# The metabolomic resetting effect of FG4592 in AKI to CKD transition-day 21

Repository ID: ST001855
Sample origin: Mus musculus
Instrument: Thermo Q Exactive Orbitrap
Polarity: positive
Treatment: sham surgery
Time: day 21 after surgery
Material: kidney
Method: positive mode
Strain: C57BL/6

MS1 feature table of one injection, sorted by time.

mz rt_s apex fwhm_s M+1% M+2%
118.1 97 1.1e8 5 1 19
117.1 97 3.2e7 4 7 3
427.1 97 1.5e7 5 15 -
280.1 97 9.2e6 6 10 -
143.1 97 7.3e6 5 - -
214.1 97 7.0e6 5 10 -
133.1 97 6.1e6 5 13 12
229.1 97 5.4e6 7 - -
162.1 98 2.8e7 5 2 -
279.2 98 1.8e7 5 - -
143.1 98 1.3e7 8 - -
192.1 98 1.1e7 6 - -
144.1 98 1.1e7 7 - -
236.1 98 6.2e6 7 8 -
135.1 98 4.9e6 6 14 8
204.1 98 4.4e6 8 - -
246.1 98 4.0e6 12 18 3
162.1 100 2.6e7 5 2 -
117.1 100 8.4e6 4 9 -
130.0 100 8.3e6 13 - -
205.1 100 4.6e6 4 - -
118.1 101 3.8e7 7 - -
100.1 101 3.2e7 9 5 11
324.1 101 1.0e7 5 3 -
174.1 101 9.1e6 8 - -
100.1 102 3.1e7 9 5 -
134.1 102 2.4e7 4 3 9
145.1 102 2.2e7 4 5 22
149.0 102 2.0e7 7 - -
277.2 102 6.3e6 4 - -
186.1 102 4.4e6 5 - -
134.0 104 3.3e7 6 1 7
186.1 104 2.6e7 4 8 4
279.2 104 2.1e7 8 - -
155.1 104 1.6e7 4 7 7
232.1 104 1.2e7 4 - -
144.1 105 5.7e7 7 - -
100.1 105 3.4e7 7 5 -
231.1 105 1.8e7 4 6 -
175.1 105 8.8e6 6 12 -
155.1 105 6.3e6 4 5 17
229.1 105 5.9e6 6 - -
371.1 105 4.2e6 6 13 8
185.1 105 4.1e6 6 - -
236.1 106 1.4e7 4 14 3
185.1 106 5.2e6 4 - -
194.0 106 4.1e6 5 5 7
206.1 108 6.8e6 4 - -
259.1 108 4.8e6 4 11 6
218.1 108 4.1e6 7 - -
100.1 109 3.4e7 6 1 -
229.1 109 2.1e7 6 9 -
118.1 109 1.8e7 13 16 -
130.0 109 7.9e6 9 - -
170.1 109 7.7e6 6 - -
203.1 109 4.4e6 6 - -
269.0 111 2.9e7 4 18 24
279.2 111 2.3e7 9 - -
203.1 115 8.2e7 4 7 -
149.0 115 2.2e7 26 2 -
203.1 116 7.4e7 10 - -
100.1 116 3.5e7 6 6 -
277.1 116 1.4e7 6 - -
174.1 116 7.1e6 6 - -
170.1 116 5.6e6 7 9 16
149.0 118 2.1e7 6 2 -
100.1 119 3.5e7 8 6 -
130.1 119 6.7e6 7 10 -
161.1 119 4.9e6 6 - -
233.1 119 4.9e6 6 15 -
244.1 119 4.5e6 6 20 -
162.1 121 3.3e7 6 - -
279.2 121 2.3e7 13 - -
348.1 122 3.1e7 5 10 -
136.1 122 1.3e7 5 15 -
189.1 122 6.7e6 5 - -
145.0 122 4.4e6 12 9 -
161.1 122 4.0e6 5 - -
150.1 123 2.4e8 10 5 4
205.1 123 2.0e8 3 9 4
138.0 123 4.6e7 6 1 1
176.1 123 4.2e7 5 8 2
204.1 123 4.1e7 5 11 8
158.1 123 4.0e7 5 5 -
371.1 123 3.5e7 3 15 -
124.1 123 2.7e7 6 6 3
184.1 123 1.3e7 5 9 26
198.1 123 1.3e7 5 4 25
148.0 123 8.8e6 9 - -
130.1 123 8.7e6 5 8 -
177.5 123 7.5e6 3 - -
146.1 123 6.4e6 11 - -
186.1 123 4.2e6 5 9 11
214.1 123 4.0e6 5 9 -
137.0 124 1.3e9 3 0 -
205.1 124 1.9e8 3 1 5
133.0 124 1.1e8 6 6 4
138.0 124 7.0e7 3 1 1
153.0 124 5.5e7 5 5 1
202.2 124 5.4e7 3 21 4
